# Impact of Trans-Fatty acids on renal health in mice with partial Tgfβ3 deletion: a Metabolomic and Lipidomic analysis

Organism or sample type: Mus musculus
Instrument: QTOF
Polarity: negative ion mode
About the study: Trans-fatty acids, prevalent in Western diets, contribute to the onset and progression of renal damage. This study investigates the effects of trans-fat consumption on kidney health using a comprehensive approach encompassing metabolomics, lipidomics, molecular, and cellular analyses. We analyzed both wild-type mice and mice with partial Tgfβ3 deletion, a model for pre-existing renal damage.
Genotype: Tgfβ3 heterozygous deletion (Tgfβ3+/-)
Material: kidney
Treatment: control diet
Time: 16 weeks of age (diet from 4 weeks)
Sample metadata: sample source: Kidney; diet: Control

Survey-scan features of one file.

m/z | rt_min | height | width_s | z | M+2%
736.528 | 15.77 | 5.4e3 | 20 | 1 | 17
830.593 | 15.80 | 9.9e4 | 39 | 1 | 13
223.028 | 15.82 | 3.8e4 | 465 | - | -
764.581 | 15.82 | 1.7e4 | 44 | 1 | -
91.022 | 15.82 | 6.3e3 | 314 | - | -
922.578 | 15.84 | 1.3e4 | 35 | - | -
854.593 | 15.87 | 1.8e5 | 33 | 1 | 13
898.578 | 15.87 | 7.3e3 | 43 | 1 | -
888.568 | 15.89 | 1.9e4 | 25 | 1 | -
887.565 | 15.94 | 4.1e4 | 25 | - | -
923.581 | 15.97 | 6.7e3 | 37 | - | -
700.529 | 15.99 | 3.9e4 | 18 | 1 | 13
810.531 | 16.05 | 2.0e5 | 42 | 1 | -
833.513 | 16.05 | 7.6e3 | 49 | - | -
794.566 | 16.07 | 4.0e3 | 35 | - | -
786.529 | 16.09 | 1.3e4 | 46 | 1 | -
860.589 | 16.09 | 9.5e3 | 18 | 1 | -
862.659 | 16.09 | 6.4e3 | 12 | 1 | 20
816.656 | 16.12 | 7.0e3 | 12 | 1 | 17
832.510 | 16.14 | 1.5e4 | 54 | - | -
911.562 | 16.17 | 6.2e3 | 27 | - | -
1005.052 | 16.19 | 6.2e3 | 13 | 2 | -
206.973 | 16.19 | 5.9e3 | 131 | - | -
900.498 | 16.20 | 5.4e3 | 60 | - | -
772.398 | 16.27 | 3.9e3 | 16 | 1 | 41
853.642 | 16.27 | 3.8e3 | 27 | - | -
753.474 | 16.27 | 3.6e3 | 18 | - | -
886.606 | 16.34 | 1.2e4 | 16 | 1 | -
774.546 | 16.42 | 2.1e5 | 13 | 1 | 11
792.556 | 16.42 | 1.9e4 | 16 | 1 | -
803.628 | 16.42 | 1.8e4 | 25 | 1 | 17
910.519 | 16.42 | 5.9e3 | 17 | - | -
842.531 | 16.44 | 1.8e4 | 15 | 1 | 17
1175.775 | 16.45 | 4.2e3 | 12 | 1 | 32
808.602 | 16.47 | 4.3e3 | 76 | - | -
790.596 | 16.50 | 2.8e4 | 43 | 1 | -
780.555 | 16.50 | 9.6e3 | 16 | 1 | 22
846.667 | 16.54 | 3.9e3 | 13 | 1 | -
726.544 | 16.55 | 1.3e4 | 21 | 1 | 16
806.591 | 16.57 | 2.3e4 | 41 | 1 | -
818.531 | 16.59 | 2.0e4 | 17 | - | -
750.546 | 16.60 | 2.2e5 | 16 | 1 | 10
886.526 | 16.60 | 6.3e3 | 15 | - | -
744.554 | 16.64 | 1.8e4 | 18 | 1 | 14
819.535 | 16.64 | 9.5e3 | 16 | 1 | -
878.603 | 16.69 | 6.5e4 | 16 | 1 | 30
857.609 | 16.69 | 9.2e3 | 40 | - | -
946.587 | 16.74 | 3.8e3 | 19 | 1 | -
753.558 | 16.80 | 5.2e3 | 31 | 1 | -
1032.719 | 16.82 | 6.6e3 | 13 | 1 | -
798.413 | 16.82 | 5.1e3 | 17 | 1 | 44
779.489 | 16.82 | 4.4e3 | 17 | 1 | -
688.588 | 16.85 | 4.5e3 | 13 | 1 | -
777.559 | 16.87 | 5.3e3 | 48 | - | -
794.570 | 16.90 | 1.5e4 | 15 | 1 | 16
830.662 | 16.90 | 4.1e3 | 9 | - | -
638.573 | 16.92 | 5.6e3 | 13 | 1 | -
904.615 | 16.94 | 3.9e3 | 15 | - | -
162.983 | 16.99 | 5.1e3 | 130 | - | -
180.974 | 16.99 | 5.0e3 | 250 | - | -
874.604 | 17.04 | 4.2e3 | 18 | 1 | -
384.983 | 17.09 | 3.7e3 | 106 | - | -
770.569 | 17.09 | 3.6e3 | 23 | 1 | -
832.608 | 17.12 | 6.1e4 | 33 | 1 | 13
864.611 | 17.12 | 1.4e4 | 32 | 1 | -
458.002 | 17.12 | 3.9e3 | 102 | - | -
702.544 | 17.12 | 3.6e3 | 18 | 1 | -
862.605 | 17.15 | 1.2e4 | 18 | - | -
900.593 | 17.17 | 5.9e3 | 38 | - | -
829.645 | 17.19 | 3.2e4 | 27 | 1 | 15
897.631 | 17.19 | 3.9e3 | 26 | - | -
1016.725 | 17.24 | 2.1e4 | 11 | 1 | 19
828.656 | 17.27 | 5.2e3 | 13 | - | -
774.414 | 17.29 | 4.2e3 | 15 | - | -
888.622 | 17.39 | 7.7e3 | 16 | 1 | -
849.669 | 17.39 | 5.4e3 | 31 | 1 | 19
904.617 | 17.44 | 4.2e3 | 17 | 1 | 37
854.671 | 17.47 | 3.7e3 | 12 | - | -
817.642 | 17.47 | 3.6e3 | 30 | - | -
923.646 | 17.49 | 5.2e3 | 32 | - | -
855.660 | 17.50 | 4.6e4 | 30 | 1 | -
383.982 | 17.50 | 1.2e4 | 117 | - | -
763.505 | 17.55 | 5.1e3 | 12 | 1 | 19
664.589 | 17.57 | 2.6e4 | 12 | 1 | 12
892.619 | 17.59 | 2.7e4 | 15 | 1 | 20
844.685 | 17.60 | 4.1e3 | 13 | - | -
728.559 | 17.62 | 7.7e3 | 17 | 1 | -
875.685 | 17.64 | 5.5e3 | 21 | 1 | 19
684.614 | 17.65 | 4.0e3 | 11 | - | -
858.622 | 17.69 | 4.7e3 | 48 | - | -
800.428 | 17.77 | 3.9e3 | 19 | 1 | 55
781.503 | 17.79 | 4.3e3 | 17 | 1 | 24
789.545 | 17.80 | 8.4e3 | 85 | - | -
790.538 | 17.80 | 4.1e3 | 21 | - | -
690.605 | 17.82 | 4.5e4 | 12 | 1 | 11
834.457 | 17.84 | 7.6e3 | 14 | 1 | 17
707.594 | 17.84 | 4.4e3 | 12 | 1 | -
1094.929 | 17.85 | 9.1e3 | 210 | 1 | -
805.504 | 17.85 | 7.6e3 | 16 | 1 | 18
779.501 | 17.85 | 7.0e3 | 17 | 1 | -
680.575 | 17.85 | 5.6e3 | 13 | - | -
814.400 | 17.85 | 5.2e3 | 18 | 1 | -
791.527 | 17.85 | 3.7e3 | 14 | 1 | -
824.429 | 17.87 | 9.1e3 | 16 | 1 | 46
854.671 | 17.89 | 8.4e3 | 13 | - | -
810.453 | 17.89 | 4.7e3 | 16 | 1 | 33
820.478 | 17.89 | 3.8e3 | 14 | 1 | 21
816.399 | 17.90 | 4.3e3 | 18 | 1 | -
888.624 | 17.92 | 2.8e4 | 17 | 1 | 20
710.630 | 17.94 | 4.4e3 | 13 | 1 | -
843.659 | 18.02 | 9.3e3 | 21 | 1 | 22
874.698 | 18.02 | 5.4e3 | 12 | - | -
788.544 | 18.04 | 1.4e4 | 105 | - | -
802.573 | 18.04 | 4.2e3 | 18 | 1 | -
876.623 | 18.05 | 4.3e3 | 14 | 1 | 29
1018.740 | 18.09 | 7.2e3 | 13 | 1 | 25
899.646 | 18.15 | 1.1e4 | 27 | 1 | 17
967.633 | 18.15 | 4.4e3 | 22 | 1 | -
831.661 | 18.17 | 1.1e5 | 22 | 1 | 12
779.576 | 18.20 | 4.0e3 | 24 | - | -
678.604 | 18.32 | 7.8e3 | 12 | 1 | 15
666.604 | 18.45 | 3.4e4 | 11 | 1 | 10
765.521 | 18.45 | 6.2e3 | 11 | 1 | -
755.493 | 18.47 | 3.6e3 | 11 | 1 | -
906.634 | 18.49 | 2.9e4 | 16 | 1 | 23
692.621 | 18.70 | 5.4e4 | 11 | 1 | 11
856.686 | 18.70 | 1.2e4 | 12 | - | -
791.537 | 18.70 | 9.1e3 | 12 | 1 | 16
682.591 | 18.70 | 5.9e3 | 11 | 1 | 53
781.508 | 18.70 | 5.1e3 | 13 | - | -
709.609 | 18.70 | 4.9e3 | 11 | 1 | -
857.677 | 18.87 | 1.0e5 | 59 | 1 | -
890.639 | 18.89 | 1.6e4 | 16 | 1 | 23
993.649 | 18.90 | 4.2e3 | 62 | 1 | 23
925.662 | 18.92 | 1.1e4 | 63 | 1 | -
692.621 | 19.02 | 1.0e5 | 11 | 1 | 12
791.537 | 19.02 | 1.6e4 | 12 | 1 | 14
709.610 | 19.02 | 8.8e3 | 12 | 1 | 14
774.556 | 19.02 | 4.7e3 | 12 | 1 | 76
760.607 | 19.02 | 4.1e3 | 12 | 1 | -
682.591 | 19.04 | 9.8e3 | 12 | 1 | 41
781.507 | 19.04 | 9.3e3 | 12 | 1 | 46
646.615 | 19.04 | 3.9e3 | 12 | 1 | -
712.645 | 19.10 | 6.5e3 | 12 | 1 | 16
877.700 | 19.14 | 4.2e3 | 41 | 1 | -
680.620 | 19.15 | 1.1e4 | 12 | 1 | -
845.675 | 19.18 | 1.7e4 | 44 | - | -
846.678 | 19.28 | 9.1e3 | 45 | 1 | -
373.954 | 19.48 | 4.8e3 | 274 | - | -
694.637 | 19.82 | 9.6e4 | 10 | 1 | 10
793.552 | 19.82 | 1.3e4 | 11 | 1 | 16
783.523 | 19.82 | 7.6e3 | 12 | 1 | 47
684.607 | 19.82 | 7.3e3 | 11 | 1 | 41
711.625 | 19.83 | 6.9e3 | 11 | 1 | 15
928.680 | 19.85 | 5.8e3 | 50 | 1 | -
859.692 | 19.88 | 8.0e4 | 42 | 1 | 13
927.677 | 19.98 | 1.1e4 | 48 | - | -
995.664 | 20.07 | 3.8e3 | 60 | - | -
180.974 | 20.12 | 3.7e3 | 16 | - | -
180.973 | 20.37 | 3.7e3 | 6 | - | -
235.942 | 21.02 | 4.2e3 | 20 | - | -
100.934 | 21.37 | 2.6e4 | 1100 | - | -
142.993 | 22.55 | 4.8e3 | 124 | - | -
144.992 | 22.63 | 4.3e3 | 109 | - | -
244.985 | 22.65 | 4.1e3 | 104 | - | -
242.986 | 22.67 | 7.3e3 | 120 | - | -
130.992 | 22.68 | 4.2e4 | 247 | 1 | -
180.989 | 22.68 | 3.5e4 | 168 | - | -
392.976 | 22.73 | 5.1e3 | 114 | - | -
189.932 | 22.73 | 4.6e3 | 347 | - | -
101.950 | 22.75 | 8.0e3 | 144 | - | -
431.976 | 22.75 | 7.4e3 | 150 | - | -
194.989 | 22.75 | 6.6e3 | 121 | - | -
480.970 | 22.77 | 6.8e4 | 225 | 1 | -
644.959 | 22.77 | 2.6e4 | 261 | - | -
292.983 | 22.77 | 7.5e3 | 146 | - | -
331.983 | 22.77 | 6.7e3 | 148 | - | -
342.980 | 22.77 | 5.8e3 | 129 | - | -
168.989 | 22.77 | 4.3e3 | 178 | - | -
118.993 | 22.77 | 4.0e3 | 539 | - | -
280.983 | 22.78 | 9.4e4 | 126 | 1 | -
530.967 | 22.78 | 5.4e4 | 267 | - | -
594.963 | 22.78 | 2.0e4 | 242 | - | -
380.977 | 22.80 | 8.4e4 | 179 | 1 | -
230.986 | 22.80 | 7.4e4 | 142 | - | -
442.973 | 22.80 | 4.6e3 | 96 | - | -
695.959 | 22.80 | 4.6e3 | 280 | - | -
444.972 | 22.80 | 4.5e3 | 138 | - | -
430.974 | 22.82 | 8.0e4 | 180 | - | -
544.966 | 22.82 | 1.4e4 | 174 | - | -
330.980 | 22.83 | 9.6e4 | 152 | - | -
580.964 | 22.83 | 4.2e4 | 279 | 1 | -
745.955 | 22.83 | 4.9e3 | 620 | - | -
531.970 | 22.85 | 6.4e3 | 232 | - | -
645.962 | 22.85 | 3.9e3 | 221 | - | -
630.960 | 22.87 | 3.2e4 | 739 | - | -
694.956 | 22.88 | 3.1e4 | 587 | - | -
494.969 | 22.88 | 9.0e3 | 148 | - | -
231.989 | 22.88 | 4.1e3 | 105 | - | -
228.990 | 22.92 | 3.6e3 | 168 | - | -
